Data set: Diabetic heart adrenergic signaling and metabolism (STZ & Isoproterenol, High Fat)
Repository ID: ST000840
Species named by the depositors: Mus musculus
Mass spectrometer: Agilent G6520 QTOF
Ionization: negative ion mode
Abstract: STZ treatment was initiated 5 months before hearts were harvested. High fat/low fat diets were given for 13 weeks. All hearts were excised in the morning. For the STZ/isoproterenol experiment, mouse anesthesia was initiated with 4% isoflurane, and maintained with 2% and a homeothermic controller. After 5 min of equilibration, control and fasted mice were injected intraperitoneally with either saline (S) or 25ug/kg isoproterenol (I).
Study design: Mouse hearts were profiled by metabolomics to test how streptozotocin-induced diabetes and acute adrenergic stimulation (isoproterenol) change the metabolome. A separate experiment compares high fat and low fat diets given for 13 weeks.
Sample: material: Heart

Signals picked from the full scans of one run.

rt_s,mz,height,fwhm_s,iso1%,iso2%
1239,138.928,9.8e2,112,-,-
1239,327.001,8.5e2,26,-,-
1239,274.037,8.1e2,29,-,-
1239,365.206,7.0e2,57,-,-
1239,197.891,6.9e2,41,-,-
1239,513.268,6.5e2,23,-,-
1240,473.257,1.2e3,41,-,-
1241,515.262,8.6e2,7,-,-
1241,464.255,6.6e2,9,-,-
1241,297.804,6.4e2,19,-,-
1241,135.885,6.3e2,17,-,-
1242,260.905,1.1e3,26,-,-
1242,120.029,7.6e2,17,-,-
1242,404.212,7.2e2,19,-,-
1243,515.259,8.4e2,69,-,-
1243,691.946,8.2e2,79,-,-
1243,250.963,7.4e2,21,-,-
1244,275.092,8.6e2,11,-,-
1244,159.881,8.2e2,19,-,-
1244,283.247,7.8e2,80,-,-
1244,347.192,7.0e2,36,-,-
1245,321.176,6.7e2,20,-,-
1245,617.318,6.4e2,35,-,-
1248,215.901,7.9e2,59,-,-
1248,254.941,6.8e2,15,-,-
1250,211.919,8.4e2,42,-,-
1250,195.021,8.1e2,19,-,-
1250,505.259,7.7e2,4,-,-
1250,465.234,6.9e2,21,-,-
1251,249.022,8.0e2,15,-,-
1251,530.297,7.7e2,36,-,-
1251,459.276,6.5e2,7,-,-
1251,253.000,6.4e2,14,-,-
1252,444.221,8.8e2,22,-,-
1252,517.255,7.1e2,21,-,-
1254,297.807,7.2e2,29,-,-
1255,603.936,7.3e2,51,-,-
1255,424.259,6.9e2,9,-,-
1256,216.902,7.0e2,26,-,-
1257,339.013,7.9e2,15,-,-
1257,505.254,7.8e2,9,-,-
1258,475.267,7.3e2,8,-,-
1258,448.249,7.3e2,18,-,-
1258,304.153,6.4e2,72,-,-
1259,404.210,7.7e2,10,-,-
1260,476.307,9.1e2,32,-,-
1260,397.846,9.0e2,35,-,-
1260,398.842,7.5e2,34,-,-
1260,472.227,6.5e2,20,-,-
1261,501.237,9.4e2,8,-,-
1261,459.279,8.7e2,21,-,-
1261,339.015,8.3e2,15,-,-
1261,367.869,6.4e2,76,-,-
1262,345.070,8.7e2,15,-,-
1263,444.216,8.3e2,6,-,-
1263,1039.993,8.3e2,149,-,-
1263,211.918,7.9e2,44,-,-
1263,278.135,6.7e2,9,-,-
1264,260.905,1.1e3,12,-,-
1264,416.246,1.0e3,20,-,-
1264,176.968,6.9e2,45,-,-
1265,450.292,9.1e2,17,-,-
1266,465.225,8.8e2,17,-,-
1267,450.282,7.9e2,7,-,-
1267,475.274,7.6e2,21,-,-
1267,274.039,7.0e2,28,-,-
1267,395.844,6.8e2,9,-,-
1267,254.945,6.6e2,26,-,-
1267,513.264,6.5e2,12,-,-
1268,235.909,8.5e2,43,-,-
1270,505.261,6.6e2,5,-,-
1272,473.248,1.1e3,13,-,-
1272,249.023,6.9e2,6,-,-
1272,439.855,6.8e2,61,-,-
1273,188.927,6.6e2,48,-,-
1274,275.090,1.0e3,77,-,-
1275,477.244,1.1e3,33,-,-
1276,475.264,6.6e2,12,-,-
1277,235.906,9.9e2,18,-,-
1278,253.001,6.9e2,10,-,-
1279,432.247,7.0e2,10,-,-
1280,450.284,8.4e2,6,-,-
1280,938.947,7.8e2,17,-,-
1280,358.862,6.8e2,32,-,-
1280,120.028,6.6e2,29,-,-
1281,176.883,1.2e3,12,-,-
1281,176.915,1.0e3,12,-,-
1281,459.287,9.1e2,9,-,-
1281,276.917,8.9e2,21,-,-
1281,339.019,7.0e2,9,-,-
1281,517.252,6.7e2,36,-,-
1282,141.005,7.2e2,59,-,-
1283,216.901,7.9e2,38,-,-
1283,197.946,7.0e2,16,-,-
1284,518.823,8.0e2,15,-,-
1284,236.906,6.4e2,7,-,-
1285,501.241,9.6e2,9,-,-
1285,195.895,9.4e2,31,-,-
1285,253.004,7.5e2,25,-,-
1285,418.216,7.3e2,16,-,-
1286,318.867,9.2e2,70,-,-
1286,448.251,7.1e2,30,-,-
1287,174.046,1.0e3,68,-,-
1287,316.863,6.4e2,17,-,-
1288,499.250,6.8e2,30,-,-
1289,450.286,1.1e3,23,-,-
1289,938.957,8.8e2,21,-,-
1291,459.280,6.8e2,11,-,-
1292,276.913,8.0e2,13,-,-
1293,211.063,6.4e2,30,-,-
1293,327.003,6.4e2,22,-,-
1294,488.259,1.2e3,28,-,-
1294,235.908,9.7e2,38,-,-
1294,635.324,6.5e2,37,-,-
1295,432.241,7.7e2,22,-,-
1295,379.890,6.5e2,38,-,-
1298,501.239,9.9e2,25,-,-
1298,173.064,8.1e2,123,-,-
1298,364.218,6.5e2,34,-,-
1298,299.803,6.4e2,32,-,-
1299,197.942,7.2e2,22,-,-
1299,304.152,7.2e2,21,-,-
1299,444.217,7.1e2,20,-,-
1300,518.822,7.0e2,38,-,-
1300,530.292,6.8e2,56,-,-
1301,476.305,9.7e2,30,-,-
1301,404.209,7.5e2,45,-,-
1301,152.928,6.4e2,78,-,-
1303,347.190,7.3e2,51,-,-
1303,505.258,6.7e2,11,-,-
1304,416.245,8.1e2,35,-,-
1305,270.886,8.9e2,15,-,-
1305,297.806,7.0e2,32,-,-
1306,192.057,6.5e2,39,-,-
1307,176.883,8.8e2,9,-,-
1307,253.007,7.3e2,23,-,-
1308,230.902,1.2e3,78,-,-
1308,459.283,7.6e2,38,-,-
1308,316.864,6.3e2,11,-,-
1309,367.868,8.0e2,43,-,-
1310,350.838,1.0e3,22,-,-
1311,440.850,1.2e3,92,-,-
1311,176.901,8.2e2,8,-,-
1311,475.269,6.9e2,31,-,-
1312,517.246,6.7e2,8,-,-
1312,278.135,6.3e2,37,-,-
1313,313.889,9.1e2,107,-,-
1313,456.803,7.1e2,18,-,-
1314,477.244,1.0e3,35,-,-
1314,450.289,6.8e2,19,-,-
1314,372.950,6.7e2,14,-,-
1315,435.259,9.5e2,8,46,-
1315,476.300,6.4e2,5,-,-
1316,249.022,8.0e2,17,-,-
1317,138.928,1.2e3,20,-,-
1317,488.258,9.6e2,68,-,-
1318,439.849,6.4e2,9,-,-
1319,435.265,9.4e2,6,-,-
1320,501.244,9.0e2,14,-,-
1320,332.897,6.6e2,12,-,-
1321,380.885,1.0e3,97,-,-
1321,473.254,8.2e2,8,-,-
1321,289.046,6.5e2,16,-,-
1322,959.932,8.7e2,40,-,-
1322,517.256,6.5e2,13,-,-
1323,635.326,8.3e2,16,-,-
1323,603.930,7.9e2,75,-,-
1324,444.224,6.6e2,13,-,-
1325,283.246,6.4e2,21,-,-
1326,255.215,7.9e2,6,-,-
1328,196.968,1.0e3,9,-,-
1328,235.907,9.1e2,28,-,-
1329,116.919,8.0e2,20,-,-
1329,476.298,6.3e2,9,-,-
1330,176.967,7.6e2,20,-,-
1330,515.258,7.4e2,25,-,-
1330,456.808,7.3e2,61,-,-
1331,316.870,6.9e2,30,-,-
1332,255.218,8.0e2,65,-,-
1332,418.220,7.8e2,12,-,-
1333,504.271,7.6e2,12,-,-
1333,141.006,7.5e2,39,-,-
1334,473.254,9.0e2,55,-,-
1334,216.903,8.2e2,20,-,-
1334,517.252,6.6e2,25,-,-
1335,211.918,6.9e2,26,-,-
1335,474.234,6.5e2,20,-,-
1336,937.965,1.0e3,218,-,-
1336,444.218,6.4e2,20,-,-
1337,435.258,1.1e3,28,-,-
1337,365.872,8.3e2,17,-,-
1337,450.281,6.3e2,35,-,-
1338,416.250,8.0e2,17,-,-
1338,195.018,6.6e2,37,-,-
1339,230.900,1.2e3,14,-,-
1339,352.836,1.2e3,7,-,-
1339,208.057,7.9e2,62,-,-
1339,635.321,6.5e2,9,-,-
1340,462.245,8.3e2,18,-,-
1341,534.783,7.5e2,44,-,-
1342,216.900,7.0e2,6,-,-
1342,255.215,6.9e2,5,-,-
1343,1009.964,7.7e2,86,-,-
1343,212.913,6.5e2,10,-,-
1344,318.869,1.2e3,58,-,-
1345,442.845,1.1e3,155,-,-
1346,390.232,9.2e2,22,-,-
1347,441.850,6.4e2,40,-,-
1348,408.257,9.1e2,5,-,-
1348,439.852,7.9e2,59,-,-
1348,177.026,7.4e2,12,-,-
1350,398.842,1.0e3,48,-,-
1350,192.057,7.6e2,83,-,-
1350,141.004,6.9e2,41,-,-
1350,120.026,6.5e2,37,-,-
1352,462.250,8.0e2,16,-,-
1353,416.246,7.4e2,24,-,-
1354,395.847,1.2e3,92,-,-
1354,350.840,1.1e3,49,-,-
1355,134.962,8.4e2,108,-,-
1355,316.864,8.1e2,9,-,-
1355,518.823,7.5e2,29,53,50
1356,459.281,6.6e2,8,-,-
1357,408.263,8.1e2,16,-,-
1357,476.298,6.4e2,12,-,-
1358,254.941,6.9e2,11,-,-
1359,332.899,8.0e2,8,-,-
1359,578.788,6.8e2,63,-,-
1359,235.907,6.4e2,8,-,-
1360,435.259,9.4e2,20,-,-
1360,195.894,6.6e2,18,-,-
1361,208.057,8.1e2,64,-,-
1361,477.240,7.8e2,15,-,-
1362,176.909,9.6e2,9,-,-
1362,253.005,7.8e2,44,-,-
1363,137.926,7.8e2,62,-,-
1363,198.891,6.7e2,30,-,-
1364,1121.974,9.0e2,335,-,-
1365,477.250,7.9e2,12,-,-
1365,371.850,7.4e2,19,-,-
1369,254.890,6.7e2,14,-,-
1370,408.260,9.9e2,36,-,-
1370,518.822,8.2e2,20,-,-
1370,439.850,7.5e2,20,-,-
1370,332.894,7.0e2,6,-,-
1373,477.243,7.6e2,27,-,-
1374,289.894,1.1e3,19,-,-
1374,412.803,9.3e2,85,-,-
1375,390.233,1.1e3,46,-,-
1375,959.932,1.0e3,81,-,-
1375,176.966,7.6e2,16,-,-
1375,432.243,6.9e2,47,-,-
1376,316.865,9.0e2,17,-,-
1376,216.901,8.3e2,43,-,-
1376,477.249,6.9e2,8,-,-
1377,116.919,7.7e2,11,-,-
1379,350.837,1.2e3,8,-,-
1381,473.252,7.4e2,35,-,-
1382,456.807,1.1e3,47,42,-
1382,534.782,9.6e2,58,-,-
1383,177.028,1.0e3,21,-,-
1383,270.878,8.8e2,9,-,-
1383,254.941,8.0e2,5,-,-
1383,462.245,7.7e2,26,-,-
1383,202.040,6.4e2,11,-,-
1384,276.916,1.1e3,86,-,-
1384,356.977,6.4e2,21,-,-
1385,325.000,7.2e2,5,-,-
1386,235.907,8.5e2,25,-,-
1386,120.029,7.2e2,5,-,-
1388,365.870,1.0e3,45,-,-
1388,434.269,9.2e2,10,-,-
1390,447.248,8.0e2,8,-,-
1390,316.869,7.9e2,12,-,-
1390,208.055,7.3e2,8,-,-
1394,211.917,6.9e2,26,-,-
1395,503.255,1.0e3,29,-,-
1395,325.001,7.2e2,26,-,-
1395,188.926,6.9e2,44,-,-
1395,991.913,6.8e2,53,-,-
1396,141.004,8.3e2,17,-,-
1396,316.864,6.8e2,8,-,-
1396,254.892,6.4e2,9,-,-
1397,313.890,1.2e3,103,-,-
1397,176.916,9.8e2,7,-,-
1397,289.895,8.9e2,7,-,-
1397,390.230,7.1e2,13,-,-
1398,134.963,9.1e2,25,-,-
1398,501.244,6.7e2,16,-,-
1398,1009.956,6.6e2,10,-,-
1400,177.025,8.8e2,13,-,-
1400,255.217,7.1e2,35,-,-
1401,247.034,1.0e3,15,-,-
1401,488.252,6.5e2,7,-,-
1402,332.895,8.3e2,50,-,-
1402,283.249,7.7e2,17,-,-
1403,477.238,1.0e3,7,-,-
1403,254.943,7.9e2,9,-,-
1404,270.890,8.3e2,12,-,-
1404,434.273,8.1e2,43,-,-
1404,462.243,7.5e2,7,-,-
1405,473.256,7.3e2,16,-,-
1405,216.904,7.2e2,18,-,-
1406,275.090,1.2e3,55,-,-
1406,235.910,7.4e2,22,-,-
1407,938.953,9.0e2,151,-,-
1407,280.889,7.0e2,26,-,-
1407,476.816,6.3e2,53,-,-
1411,412.808,1.1e3,34,-,-
1412,273.868,8.3e2,45,-,-
1413,254.944,9.5e2,42,-,-
1414,316.867,9.8e2,22,-,-
1415,202.041,6.5e2,39,-,-
1416,318.130,6.7e2,14,-,-
1416,331.897,6.6e2,11,-,-
1418,276.914,9.8e2,13,-,-
1418,412.804,8.4e2,52,-,-
1418,473.822,6.6e2,31,-,-
1420,691.945,1.0e3,190,32,-
1420,197.944,8.9e2,131,-,-
1420,463.250,7.9e2,9,-,-
1420,146.017,7.2e2,39,-,-
1421,235.906,8.7e2,10,-,-
1421,447.252,8.7e2,103,-,-
1421,435.261,8.5e2,34,-,-
1421,1039.993,8.4e2,57,-,-
1421,959.941,7.0e2,12,-,-
1422,350.841,1.2e3,128,-,-
1422,247.030,1.1e3,32,-,-
1423,208.058,6.8e2,15,-,-
1424,176.915,1.1e3,10,-,-
1424,477.243,7.4e2,19,-,-
1424,198.891,7.0e2,15,-,-
1426,390.229,8.0e2,20,-,-
1426,408.262,7.0e2,53,-,-
1426,379.891,6.9e2,27,-,-
1428,289.897,9.6e2,10,-,-
1430,253.006,8.3e2,55,-,-
1430,428.816,7.2e2,33,-,-
1431,276.917,1.1e3,14,-,-
1433,235.906,6.5e2,13,-,-
1433,430.816,6.5e2,11,-,-
1434,177.029,9.4e2,33,-,-
1435,518.824,1.2e3,71,-,-
1435,290.884,1.0e3,14,-,-
1435,208.056,9.0e2,18,-,-
1435,463.251,7.9e2,11,-,-
1441,412.804,9.6e2,11,-,-
1441,475.818,8.6e2,103,-,-
1441,711.906,7.2e2,18,-,-
1442,176.911,1.2e3,23,-,-
1442,959.937,8.3e2,31,-,-
1443,379.889,6.4e2,5,-,-
1444,503.249,8.8e2,47,-,-
1445,423.256,9.3e2,19,-,-
1445,235.910,6.9e2,24,-,-
1446,289.895,1.2e3,9,-,-
1446,380.881,1.1e3,14,-,-
1446,456.810,1.0e3,71,-,-
1446,390.234,7.6e2,32,-,-
1446,476.810,7.1e2,12,-,-
1447,216.904,8.0e2,38,-,-
1448,208.060,6.9e2,8,-,-
1448,283.248,6.7e2,87,-,-
1449,176.964,6.6e2,10,-,-
1450,316.867,9.5e2,20,-,-
1451,1009.965,6.8e2,38,-,-
1454,275.203,1.1e3,65,-,-
1454,247.031,1.1e3,8,-,-
1455,358.863,1.2e3,25,-,-
1455,332.892,6.6e2,14,-,-
1456,176.968,8.3e2,75,-,-
1456,441.851,8.2e2,53,-,-
1457,691.949,7.4e2,6,-,-
1457,356.976,7.3e2,23,-,-
1457,441.845,6.4e2,10,-,-
1458,290.888,1.1e3,30,-,-
1458,254.945,7.8e2,9,-,-
1459,439.853,1.1e3,100,-,-
1460,434.274,7.9e2,27,-,-
1460,1039.993,7.5e2,41,-,-
1463,253.005,7.0e2,23,-,-
1465,247.030,1.2e3,46,-,-
1465,379.886,6.6e2,14,-,-
1467,395.849,1.2e3,6,-,-
1467,365.870,8.2e2,40,-,-
1467,120.028,6.8e2,39,-,-
1468,423.253,9.2e2,33,-,-
1468,177.025,8.3e2,21,-,-
1468,254.887,7.1e2,15,-,-
1468,491.235,6.9e2,19,-,-
1469,235.909,6.5e2,14,-,-
1470,146.015,7.3e2,13,-,-
1471,316.864,1.0e3,37,-,-
1471,578.789,9.6e2,104,-,-
1474,691.944,8.8e2,49,-,-
1474,254.940,8.5e2,12,-,-
1475,514.922,7.8e2,48,-,-
1475,1009.962,6.4e2,35,-,-
1476,518.825,1.0e3,91,-,-
